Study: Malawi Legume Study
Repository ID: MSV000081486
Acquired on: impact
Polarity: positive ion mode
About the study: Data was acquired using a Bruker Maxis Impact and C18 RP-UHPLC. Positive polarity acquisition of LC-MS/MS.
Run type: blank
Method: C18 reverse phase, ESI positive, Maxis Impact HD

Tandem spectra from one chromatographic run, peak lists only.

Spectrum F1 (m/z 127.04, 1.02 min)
81.05 = 0.060
82.06 = 0.046
84.04 = 0.070
84.96 = 1.000
92.01 = 0.106
102.97 = 0.379
103.52 = 0.111
103.95 = 0.081
108.04 = 0.192
127.04 = 0.659

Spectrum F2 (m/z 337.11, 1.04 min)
127.15 = 0.055
198.44 = 0.049
198.94 = 0.047
226.49 = 0.083
230.89 = 0.042
250.94 = 0.081
253.85 = 0.044
257.05 = 0.052
261.26 = 0.068
271.13 = 0.086
272.11 = 0.088
281.00 = 0.062
281.15 = 0.049
292.58 = 0.068
292.98 = 0.060
312.02 = 0.068
314.56 = 0.068
315.81 = 0.073
321.59 = 0.068
331.22 = 0.086
335.13 = 0.060
335.19 = 0.057
337.10 = 1.000
337.20 = 0.179

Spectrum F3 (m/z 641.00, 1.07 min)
119.08 = 0.213
185.96 = 0.240
186.96 = 0.253
202.97 = 0.267
231.89 = 0.240
283.78 = 0.240
286.69 = 0.213
312.30 = 0.373
319.48 = 0.280
323.24 = 0.240
331.96 = 0.240
337.20 = 0.320
339.21 = 0.267
363.52 = 0.387
431.22 = 0.320
443.20 = 0.333
501.24 = 0.293
501.57 = 0.253
506.88 = 0.373
515.06 = 0.253
522.82 = 0.213
524.89 = 0.387
526.70 = 0.240
541.98 = 0.213
544.83 = 0.387
566.69 = 0.347
596.26 = 0.333
602.02 = 0.947
602.81 = 0.453
605.38 = 0.400
608.59 = 0.440
612.95 = 0.280
636.68 = 0.427
641.00 = 1.000
641.04 = 0.867

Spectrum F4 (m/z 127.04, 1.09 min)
84.96 = 0.741
85.96 = 0.079
102.97 = 0.090
120.98 = 0.201
124.04 = 0.053
127.04 = 1.000
127.09 = 0.049

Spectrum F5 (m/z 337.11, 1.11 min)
155.98 = 0.027
171.12 = 0.030
183.54 = 0.041
189.88 = 0.030
202.93 = 0.047
222.08 = 0.024
233.03 = 0.040
242.91 = 0.024
247.01 = 0.026
253.07 = 0.024
254.12 = 0.030
255.44 = 0.056
272.76 = 0.036
284.92 = 0.040
302.02 = 0.053
308.90 = 0.038
322.97 = 0.033
327.09 = 0.033
331.22 = 0.091
335.15 = 0.032
337.05 = 0.026
337.11 = 1.000
337.20 = 0.100

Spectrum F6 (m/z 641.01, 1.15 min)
184.11 = 0.120
244.94 = 0.120
248.52 = 0.120
258.08 = 0.138
282.98 = 0.126
292.91 = 0.113
323.85 = 0.126
331.97 = 0.151
337.17 = 0.157
337.21 = 0.120
373.95 = 0.120
375.23 = 0.157
393.96 = 0.145
397.84 = 0.145
417.04 = 0.164
425.32 = 0.126
429.25 = 0.201
443.56 = 0.182
455.99 = 0.195
457.90 = 0.138
471.05 = 0.138
504.93 = 0.145
515.09 = 0.132
515.96 = 0.170
533.50 = 0.220
534.45 = 0.138
540.03 = 0.151
542.11 = 0.220
558.90 = 0.113
582.01 = 0.264
596.78 = 0.170
601.17 = 0.145
602.02 = 0.472
613.39 = 0.189
641.00 = 1.000
641.23 = 0.164

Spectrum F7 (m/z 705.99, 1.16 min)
84.91 = 0.064
86.09 = 0.057
193.00 = 0.067
229.94 = 0.070
288.11 = 0.089
315.03 = 0.093
328.55 = 0.093
330.13 = 0.067
356.63 = 0.067
393.96 = 0.067
406.53 = 0.083
427.26 = 0.067
431.84 = 0.109
433.45 = 0.121
455.99 = 0.064
502.94 = 0.086
510.88 = 0.073
519.95 = 0.112
527.97 = 0.067
538.84 = 0.067
541.02 = 0.083
566.00 = 0.089
573.96 = 0.061
577.15 = 0.067
602.02 = 0.073
616.53 = 0.093
622.04 = 0.134
632.97 = 0.093
641.00 = 0.070
642.62 = 0.083
643.84 = 0.083
644.01 = 1.000
645.01 = 0.211
645.54 = 0.093
665.97 = 0.064
705.98 = 0.141

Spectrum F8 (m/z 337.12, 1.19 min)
138.98 = 0.079
175.08 = 0.064
178.01 = 0.061
190.93 = 0.061
222.87 = 0.058
222.92 = 0.091
233.00 = 0.079
258.93 = 0.052
275.22 = 0.116
286.89 = 0.052
289.98 = 0.076
290.89 = 0.055
296.93 = 0.055
306.75 = 0.101
314.93 = 0.076
315.98 = 0.058
331.22 = 0.076
337.10 = 1.000
337.20 = 0.116

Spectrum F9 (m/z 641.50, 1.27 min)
218.84 = 0.532
234.93 = 0.575
245.94 = 0.745
251.01 = 1.000
343.17 = 0.383
346.22 = 0.341
355.17 = 0.468
384.90 = 0.404
399.12 = 0.383
423.01 = 0.404
439.24 = 0.383
456.59 = 0.723
459.32 = 0.532
461.34 = 0.341
469.97 = 0.553
483.01 = 0.489
485.14 = 0.341
504.93 = 0.511
511.11 = 0.426
512.90 = 0.341
513.25 = 0.489
531.19 = 0.362
541.14 = 0.511
554.21 = 0.362
559.99 = 0.383
567.94 = 0.575
581.66 = 0.383
582.03 = 0.745
595.96 = 0.341
597.95 = 0.362
600.95 = 0.383
602.02 = 0.894
603.02 = 0.383
609.07 = 0.383
638.32 = 0.532
641.50 = 0.787

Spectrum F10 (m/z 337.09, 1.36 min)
83.08 = 0.063
84.04 = 0.069
137.70 = 0.112
174.99 = 0.055
207.88 = 0.063
219.01 = 0.060
308.90 = 0.063
310.92 = 0.057
312.94 = 0.057
314.21 = 0.101
331.22 = 0.121
335.15 = 0.046
336.94 = 0.109
337.00 = 0.086
337.10 = 1.000
337.20 = 0.121
337.24 = 0.075

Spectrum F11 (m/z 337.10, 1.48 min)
184.87 = 0.048
225.03 = 0.079
242.41 = 0.048
242.95 = 0.056
244.98 = 0.063
271.93 = 0.069
272.89 = 0.048
275.04 = 0.050
283.90 = 0.071
295.20 = 0.077
310.90 = 0.048
314.86 = 0.077
317.10 = 0.061
330.92 = 0.042
331.19 = 0.045
331.23 = 0.116
331.86 = 0.056
332.22 = 0.087
332.60 = 0.061
333.24 = 0.066
334.32 = 0.048
335.23 = 0.045
337.10 = 1.000
337.18 = 0.053
337.25 = 0.045
337.47 = 0.082

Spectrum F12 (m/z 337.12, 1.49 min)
133.10 = 0.039
133.97 = 0.043
191.17 = 0.043
250.92 = 0.054
261.04 = 0.037
288.12 = 0.058
295.19 = 0.050
299.60 = 0.039
305.96 = 0.043
314.15 = 0.037
314.94 = 0.056
315.88 = 0.037
318.50 = 0.056
331.22 = 0.065
334.88 = 0.056
335.20 = 0.050
337.07 = 0.143
337.11 = 1.000
337.20 = 0.097

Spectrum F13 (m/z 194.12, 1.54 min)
126.98 = 0.063
130.07 = 0.055
135.05 = 0.336
136.05 = 0.046
154.95 = 0.049
159.98 = 0.055
165.98 = 0.049
166.02 = 0.092
170.98 = 0.060
181.62 = 0.069
182.03 = 0.078
190.62 = 0.063
194.12 = 1.000
194.16 = 0.057

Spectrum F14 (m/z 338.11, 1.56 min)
99.25 = 0.370
111.98 = 0.294
129.97 = 0.196
132.97 = 0.359
163.03 = 0.207
178.89 = 0.381
233.96 = 0.294
242.42 = 0.272
258.06 = 0.228
278.12 = 0.337
293.15 = 0.489
326.90 = 0.185
330.80 = 0.239
332.89 = 0.174
336.14 = 0.359
338.11 = 1.000

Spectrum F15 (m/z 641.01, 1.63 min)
214.92 = 0.244
227.96 = 0.233
241.90 = 0.289
248.97 = 0.222
329.97 = 0.256
341.69 = 0.222
356.81 = 0.222
381.49 = 0.200
407.06 = 0.267
409.03 = 0.400
415.81 = 0.333
424.01 = 0.300
425.59 = 0.278
444.91 = 0.267
450.99 = 0.222
451.96 = 0.333
452.08 = 0.244
452.96 = 0.467
456.54 = 0.389
457.97 = 0.256
519.50 = 0.222
523.23 = 0.344
527.74 = 0.256
539.43 = 0.322
541.99 = 0.244
551.42 = 0.200
562.02 = 0.256
563.01 = 0.267
567.96 = 0.289
572.16 = 0.211
577.96 = 0.222
581.48 = 0.300
602.02 = 0.722
606.40 = 0.456
622.03 = 0.389
641.01 = 1.000

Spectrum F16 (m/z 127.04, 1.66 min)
82.07 = 0.069
84.96 = 1.000
85.96 = 0.065
108.04 = 0.079
120.97 = 0.043
127.04 = 0.583
127.07 = 0.049

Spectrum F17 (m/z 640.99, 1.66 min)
143.06 = 0.313
192.91 = 0.463
210.07 = 0.358
215.02 = 0.373
228.01 = 0.299
245.98 = 0.343
251.93 = 0.239
307.12 = 0.239
309.96 = 0.358
311.68 = 0.269
354.81 = 0.284
364.30 = 0.373
372.07 = 0.478
402.89 = 0.492
403.41 = 0.388
434.66 = 0.254
451.01 = 0.358
453.95 = 0.373
478.01 = 0.254
521.04 = 0.373
521.99 = 0.313
527.02 = 0.358
533.12 = 0.388
546.82 = 0.254
553.78 = 0.313
562.02 = 0.343
584.95 = 0.313
591.78 = 0.433
593.09 = 0.328
602.02 = 0.358
622.02 = 0.269
624.01 = 0.418
627.58 = 0.567
638.95 = 0.299
640.98 = 1.000
641.17 = 0.269

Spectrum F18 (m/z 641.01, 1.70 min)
232.96 = 0.178
274.91 = 0.311
291.92 = 0.222
304.88 = 0.355
328.50 = 0.289
329.96 = 0.244
330.95 = 0.222
339.21 = 0.289
342.08 = 0.367
373.96 = 0.256
390.89 = 0.300
421.40 = 0.478
433.19 = 0.222
441.19 = 0.233
453.92 = 0.267
455.17 = 0.233
458.95 = 0.189
462.82 = 0.189
464.89 = 0.233
473.79 = 0.200
482.25 = 0.311
484.75 = 0.200
485.82 = 0.200
496.21 = 0.222
561.96 = 0.233
562.03 = 0.389
564.04 = 0.233
567.78 = 0.333
579.05 = 0.244
582.02 = 0.189
595.99 = 0.233
596.87 = 0.256
602.03 = 0.444
606.46 = 0.333
614.16 = 0.189
641.00 = 1.000

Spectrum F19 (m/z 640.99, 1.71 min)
145.05 = 0.298
268.92 = 0.245
302.85 = 0.223
307.48 = 0.340
309.95 = 0.202
326.22 = 0.223
331.22 = 0.213
335.21 = 0.255
341.17 = 0.213
376.98 = 0.202
379.39 = 0.202
381.78 = 0.202
385.96 = 0.213
398.95 = 0.287
417.53 = 0.340
422.36 = 0.266
423.96 = 0.213
439.96 = 0.245
441.05 = 0.351
442.54 = 0.372
444.62 = 0.319
457.81 = 0.245
467.91 = 0.330
470.02 = 0.223
473.02 = 0.213
477.44 = 0.394
504.80 = 0.532
571.67 = 0.245
572.21 = 0.266
573.52 = 0.468
581.48 = 0.245
597.96 = 0.234
602.02 = 0.287
622.03 = 0.447
641.00 = 1.000
641.25 = 0.255

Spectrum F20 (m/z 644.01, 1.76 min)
150.97 = 0.027
182.97 = 0.019
231.92 = 0.022
235.97 = 0.019
285.18 = 0.024
287.94 = 0.018
363.81 = 0.019
373.96 = 0.019
446.97 = 0.031
454.99 = 0.020
469.03 = 0.030
473.51 = 0.017
494.38 = 0.022
506.87 = 0.020
528.89 = 0.019
541.98 = 0.019
542.05 = 0.027
545.92 = 0.023
546.67 = 0.025
563.98 = 0.019
564.81 = 0.030
566.97 = 0.021
568.98 = 0.025
576.75 = 0.023
580.99 = 0.024
602.03 = 0.049
603.01 = 0.019
623.72 = 0.020
633.19 = 0.019
637.99 = 0.029
641.00 = 0.110
641.51 = 0.064
641.73 = 0.020
643.72 = 0.019
644.01 = 1.000
644.21 = 0.019

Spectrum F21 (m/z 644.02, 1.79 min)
145.02 = 0.023
208.83 = 0.017
227.98 = 0.026
230.92 = 0.026
246.99 = 0.030
270.98 = 0.020
277.98 = 0.025
289.07 = 0.023
321.20 = 0.023
339.23 = 0.021
390.90 = 0.017
405.88 = 0.027
438.89 = 0.027
445.37 = 0.019
447.15 = 0.023
455.42 = 0.028
472.01 = 0.022
489.68 = 0.030
500.61 = 0.028
503.98 = 0.033
526.98 = 0.022
543.01 = 0.019
544.97 = 0.025
582.01 = 0.025
591.30 = 0.026
602.02 = 0.067
602.07 = 0.019
621.74 = 0.022
623.05 = 0.027
633.97 = 0.024
641.00 = 0.143
641.50 = 0.036
642.01 = 0.020
643.88 = 0.041
643.91 = 0.054
644.01 = 1.000

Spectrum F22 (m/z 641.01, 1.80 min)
146.00 = 0.360
221.05 = 0.233
232.98 = 0.233
252.90 = 0.209
254.93 = 0.442
270.42 = 0.256
288.93 = 0.221
294.89 = 0.209
337.50 = 0.372
355.21 = 0.256
395.50 = 0.314
414.84 = 0.244
431.85 = 0.198
432.24 = 0.291
447.17 = 0.256
455.98 = 0.198
456.97 = 0.209
479.91 = 0.302
486.03 = 0.267
502.90 = 0.198
520.00 = 0.198
521.51 = 0.477
530.79 = 0.209
537.14 = 0.198
540.01 = 0.198
553.24 = 0.407
555.85 = 0.198
556.89 = 0.279
579.89 = 0.198
597.99 = 0.256
601.96 = 0.512
602.02 = 0.663
604.01 = 0.302
637.98 = 0.198
640.95 = 0.302
641.00 = 1.000

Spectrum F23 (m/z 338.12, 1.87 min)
164.99 = 0.220
174.95 = 0.154
220.28 = 0.317
252.95 = 0.179
253.98 = 0.260
268.99 = 0.187
276.08 = 0.171
281.92 = 0.236
285.41 = 0.138
288.98 = 0.163
294.76 = 0.163
296.92 = 0.203
321.21 = 0.195
324.96 = 0.260
331.22 = 0.301
333.19 = 0.154
338.11 = 1.000

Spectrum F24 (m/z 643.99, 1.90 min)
290.48 = 0.036
302.95 = 0.027
314.88 = 0.034
337.50 = 0.034
436.51 = 0.038
444.90 = 0.031
452.66 = 0.033
454.82 = 0.030
466.85 = 0.045
473.82 = 0.044
473.99 = 0.034
474.98 = 0.063
512.18 = 0.033
528.98 = 0.037
531.53 = 0.040
534.07 = 0.038
540.03 = 0.031
542.79 = 0.037
546.33 = 0.038
550.52 = 0.034
552.01 = 0.034
570.75 = 0.031
586.49 = 0.056
587.23 = 0.037
591.11 = 0.040
602.02 = 0.078
602.94 = 0.045
622.03 = 0.045
623.07 = 0.044
633.87 = 0.044
636.90 = 0.049
640.77 = 0.044
641.01 = 0.187
641.50 = 0.135
643.91 = 0.053
644.01 = 1.000

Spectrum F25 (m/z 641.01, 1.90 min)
147.95 = 0.173
149.94 = 0.207
228.99 = 0.113
247.93 = 0.147
281.94 = 0.153
282.89 = 0.193
307.50 = 0.127
331.88 = 0.127
339.23 = 0.133
348.88 = 0.133
355.26 = 0.247
357.81 = 0.200
371.85 = 0.200
394.96 = 0.167
423.13 = 0.160
436.00 = 0.140
475.76 = 0.160
485.68 = 0.133
514.45 = 0.133
518.00 = 0.247
526.59 = 0.133
526.96 = 0.200
549.03 = 0.187
550.47 = 0.133
552.37 = 0.227
556.02 = 0.153
561.93 = 0.160
579.89 = 0.113
581.34 = 0.133
583.02 = 0.113
597.74 = 0.120
602.00 = 0.433
603.07 = 0.107
622.04 = 0.280
641.01 = 1.000
641.09 = 0.160

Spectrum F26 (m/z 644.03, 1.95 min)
146.97 = 0.039
193.05 = 0.028
204.40 = 0.034
212.60 = 0.034
216.86 = 0.043
240.89 = 0.028
288.93 = 0.027
309.00 = 0.048
313.83 = 0.040
334.95 = 0.045
337.10 = 0.027
372.86 = 0.042
384.85 = 0.039
387.93 = 0.033
430.05 = 0.048
430.14 = 0.049
435.20 = 0.039
457.99 = 0.037
477.01 = 0.028
518.08 = 0.028
528.97 = 0.030
558.92 = 0.028
584.34 = 0.039
593.07 = 0.037
598.07 = 0.033
602.03 = 0.076
604.04 = 0.030
611.37 = 0.042
637.11 = 0.034
639.96 = 0.030
640.62 = 0.036
640.99 = 0.126
641.49 = 0.033
643.81 = 0.046
643.85 = 0.084
644.01 = 1.000

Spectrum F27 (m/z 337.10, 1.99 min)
84.96 = 0.118
154.62 = 0.114
162.95 = 0.076
175.08 = 0.086
188.86 = 0.059
191.03 = 0.107
224.95 = 0.080
250.88 = 0.086
250.95 = 0.100
252.03 = 0.076
257.01 = 0.062
260.99 = 0.090
279.21 = 0.069
293.90 = 0.066
294.92 = 0.059
310.94 = 0.066
313.20 = 0.062
313.43 = 0.118
330.93 = 0.104
335.18 = 0.080
336.98 = 0.111
337.04 = 0.156
337.10 = 1.000

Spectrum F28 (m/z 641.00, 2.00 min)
185.96 = 0.433
243.94 = 0.433
298.85 = 0.367
298.99 = 0.567
304.91 = 0.533
320.95 = 0.433
345.35 = 0.333
364.93 = 0.400
377.04 = 0.400
383.82 = 0.383
389.07 = 0.333
398.88 = 0.417
398.93 = 0.533
398.96 = 0.533
403.97 = 0.350
409.23 = 0.450
412.37 = 0.383
435.92 = 0.350
468.39 = 0.350
468.78 = 0.350
479.02 = 0.467
493.07 = 0.333
501.97 = 0.550
513.54 = 0.433
516.46 = 0.350
533.87 = 0.350
542.04 = 0.383
557.01 = 0.550
562.27 = 0.483
565.03 = 0.467
595.39 = 0.650
602.01 = 0.633
612.82 = 0.400
618.98 = 0.367
622.02 = 0.500
641.00 = 1.000

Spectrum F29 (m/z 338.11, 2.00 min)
220.42 = 0.255
222.09 = 0.170
223.95 = 0.283
253.15 = 0.160
266.94 = 0.208
279.12 = 0.189
292.93 = 0.264
313.19 = 0.208
326.92 = 0.236
331.21 = 0.509
338.11 = 1.000

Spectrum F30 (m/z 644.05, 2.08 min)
158.92 = 0.048
216.02 = 0.046
332.23 = 0.037
336.90 = 0.050
338.02 = 0.050
350.95 = 0.039
379.23 = 0.046
407.86 = 0.037
437.22 = 0.071
444.03 = 0.050
453.66 = 0.041
481.12 = 0.066
503.19 = 0.062
509.86 = 0.062
511.95 = 0.053
523.21 = 0.053
537.99 = 0.039
550.93 = 0.037
558.52 = 0.050
566.78 = 0.043
589.78 = 0.057
602.00 = 0.046
610.99 = 0.046
613.42 = 0.046
615.80 = 0.057
618.43 = 0.066
618.94 = 0.037
621.20 = 0.039
640.99 = 0.135
641.03 = 0.046
641.52 = 0.048
643.91 = 0.064
644.01 = 1.000
644.10 = 0.048

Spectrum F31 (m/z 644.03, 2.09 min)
181.91 = 0.036
195.02 = 0.040
211.05 = 0.063
242.03 = 0.052
245.92 = 0.036
247.93 = 0.063
258.49 = 0.052
321.49 = 0.050
328.50 = 0.042
331.81 = 0.036
345.06 = 0.038
365.87 = 0.042
377.88 = 0.036
387.37 = 0.063
416.97 = 0.052
464.70 = 0.036
478.84 = 0.038
487.62 = 0.061
491.01 = 0.048
498.16 = 0.038
503.86 = 0.040
506.87 = 0.046
522.02 = 0.058
542.75 = 0.069
556.03 = 0.067
556.84 = 0.038
560.42 = 0.036
561.42 = 0.036
601.96 = 0.040
602.02 = 0.167
628.01 = 0.038
641.00 = 0.147
641.50 = 0.077
642.38 = 0.050
643.93 = 0.091
644.01 = 1.000

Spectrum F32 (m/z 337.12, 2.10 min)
91.14 = 0.073
93.36 = 0.058
139.01 = 0.063
170.07 = 0.058
194.99 = 0.076
237.07 = 0.048
237.93 = 0.058
242.06 = 0.053
242.91 = 0.048
243.13 = 0.046
248.94 = 0.040
250.93 = 0.056
254.87 = 0.046
258.98 = 0.043
266.11 = 0.061
274.88 = 0.068
278.99 = 0.094
282.95 = 0.056
288.92 = 0.048
289.03 = 0.051
301.92 = 0.048
303.18 = 0.048
313.96 = 0.068
314.92 = 0.053
316.96 = 0.063
330.93 = 0.046
331.23 = 0.061
335.24 = 0.109
337.11 = 1.000

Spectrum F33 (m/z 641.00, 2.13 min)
83.02 = 0.358
92.98 = 0.698
240.98 = 0.472
269.92 = 0.340
288.91 = 0.434
317.14 = 0.321
371.18 = 0.528
392.92 = 0.472
395.84 = 0.396
397.98 = 0.358
424.70 = 0.377
435.98 = 0.377
455.99 = 0.321
456.87 = 0.490
518.00 = 0.321
519.94 = 0.453
522.01 = 0.377
523.24 = 0.358
532.34 = 0.509
534.95 = 0.604
541.91 = 0.434
557.46 = 0.736
558.00 = 0.566
561.96 = 0.396
562.01 = 0.321
568.91 = 0.396
575.95 = 0.415
579.51 = 0.340
582.02 = 0.566
583.56 = 0.490
593.26 = 0.321
602.01 = 1.000
603.03 = 0.321
617.96 = 0.321
622.04 = 0.321
641.01 = 0.679

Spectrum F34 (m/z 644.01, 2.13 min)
192.89 = 0.038
207.97 = 0.034
268.93 = 0.058
271.94 = 0.031
288.87 = 0.038
330.89 = 0.033
366.78 = 0.044
374.76 = 0.034
380.90 = 0.065
421.44 = 0.047
443.15 = 0.045
444.20 = 0.038
453.86 = 0.051
458.19 = 0.058
497.95 = 0.069
498.49 = 0.031
518.01 = 0.038
532.97 = 0.036
547.14 = 0.042
547.52 = 0.049
552.54 = 0.045
558.13 = 0.033
561.60 = 0.053
569.10 = 0.056
570.40 = 0.042
589.82 = 0.044
595.54 = 0.036
602.01 = 0.107
603.02 = 0.044
620.73 = 0.034
635.06 = 0.038
639.01 = 0.045
640.99 = 0.107
642.50 = 0.049
643.90 = 0.113
644.01 = 1.000

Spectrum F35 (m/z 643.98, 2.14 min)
269.94 = 0.021
287.95 = 0.033
290.90 = 0.018
298.42 = 0.024
321.88 = 0.020
327.90 = 0.024
337.10 = 0.031
338.87 = 0.033
345.09 = 0.023
346.05 = 0.024
388.81 = 0.021
407.95 = 0.025
427.33 = 0.035
464.20 = 0.023
470.00 = 0.021
504.50 = 0.026
518.01 = 0.037
521.96 = 0.033
538.74 = 0.022
559.12 = 0.022
559.46 = 0.021
561.01 = 0.025
567.47 = 0.028
568.24 = 0.025
587.28 = 0.032
593.90 = 0.040
597.98 = 0.030
602.02 = 0.047
603.50 = 0.021
622.03 = 0.022
631.00 = 0.022
637.77 = 0.021
641.00 = 0.106
641.50 = 0.023
643.90 = 0.066
644.01 = 1.000

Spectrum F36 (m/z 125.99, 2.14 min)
81.05 = 0.060
84.96 = 1.000
102.97 = 0.147
108.04 = 0.052
116.96 = 0.075
125.98 = 0.069

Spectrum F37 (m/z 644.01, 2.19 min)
141.00 = 0.043
204.97 = 0.043
268.97 = 0.045
288.92 = 0.049
300.41 = 0.058
302.97 = 0.045
307.95 = 0.043
320.83 = 0.051
348.04 = 0.047
353.96 = 0.053
362.23 = 0.049
387.92 = 0.045
389.01 = 0.053
398.22 = 0.051
405.03 = 0.043
407.44 = 0.051
431.83 = 0.043
443.12 = 0.049
514.17 = 0.055
518.03 = 0.055
519.24 = 0.049
522.50 = 0.058
532.21 = 0.064
544.92 = 0.066
557.05 = 0.064
560.89 = 0.055
566.38 = 0.045
573.87 = 0.066
578.98 = 0.045
582.01 = 0.053
583.46 = 0.045
602.02 = 0.115
617.97 = 0.043
641.51 = 0.043
643.86 = 0.073
644.01 = 1.000

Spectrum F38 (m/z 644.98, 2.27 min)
229.92 = 0.252
232.92 = 0.184
247.84 = 0.214
260.96 = 0.204
281.99 = 0.194
340.22 = 0.243
353.82 = 0.282
364.06 = 0.311
368.33 = 0.262
381.92 = 0.175
388.75 = 0.214
405.83 = 0.272
432.01 = 0.184
450.17 = 0.194
469.26 = 0.252
481.47 = 0.243
501.15 = 0.223
544.94 = 0.252
550.91 = 0.155
552.66 = 0.194
563.99 = 0.233
567.73 = 0.155
575.03 = 0.330
583.95 = 0.272
588.85 = 0.204
589.50 = 0.214
589.87 = 0.388
602.02 = 0.165
610.14 = 0.194
641.51 = 0.447
643.11 = 0.155
643.38 = 0.223
645.01 = 1.000

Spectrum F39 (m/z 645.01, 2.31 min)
80.94 = 0.380
83.05 = 0.460
234.89 = 0.360
236.83 = 0.380
244.94 = 0.480
345.02 = 0.400
380.90 = 1.000
404.83 = 0.440
408.27 = 0.480
416.96 = 0.580
425.55 = 0.400
429.33 = 0.380
467.81 = 0.400
468.87 = 0.460
485.46 = 0.480
494.02 = 0.340
498.91 = 0.320
533.93 = 0.400
554.01 = 0.820
564.07 = 0.360
565.31 = 0.440
572.80 = 0.460
601.44 = 0.320
604.04 = 0.340
609.28 = 0.400
637.64 = 0.460
641.50 = 0.580
642.01 = 0.420
642.52 = 0.420
644.81 = 0.460
644.87 = 0.420
645.02 = 0.960

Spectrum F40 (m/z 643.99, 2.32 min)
149.06 = 0.036
168.98 = 0.040
219.02 = 0.042
242.93 = 0.033
252.97 = 0.046
268.86 = 0.033
322.01 = 0.033
331.96 = 0.049
373.24 = 0.038
379.24 = 0.040
384.91 = 0.049
412.04 = 0.055
425.49 = 0.035
433.91 = 0.033
445.41 = 0.045
476.74 = 0.062
485.19 = 0.036
496.91 = 0.039
500.05 = 0.035
502.81 = 0.033
503.08 = 0.051
513.35 = 0.039
530.66 = 0.058
545.92 = 0.033
550.41 = 0.038
563.81 = 0.043
570.38 = 0.049
582.02 = 0.045
596.39 = 0.046
622.03 = 0.091
622.32 = 0.042
640.94 = 0.071
641.00 = 0.124
641.52 = 0.063
643.80 = 0.061
644.01 = 1.000
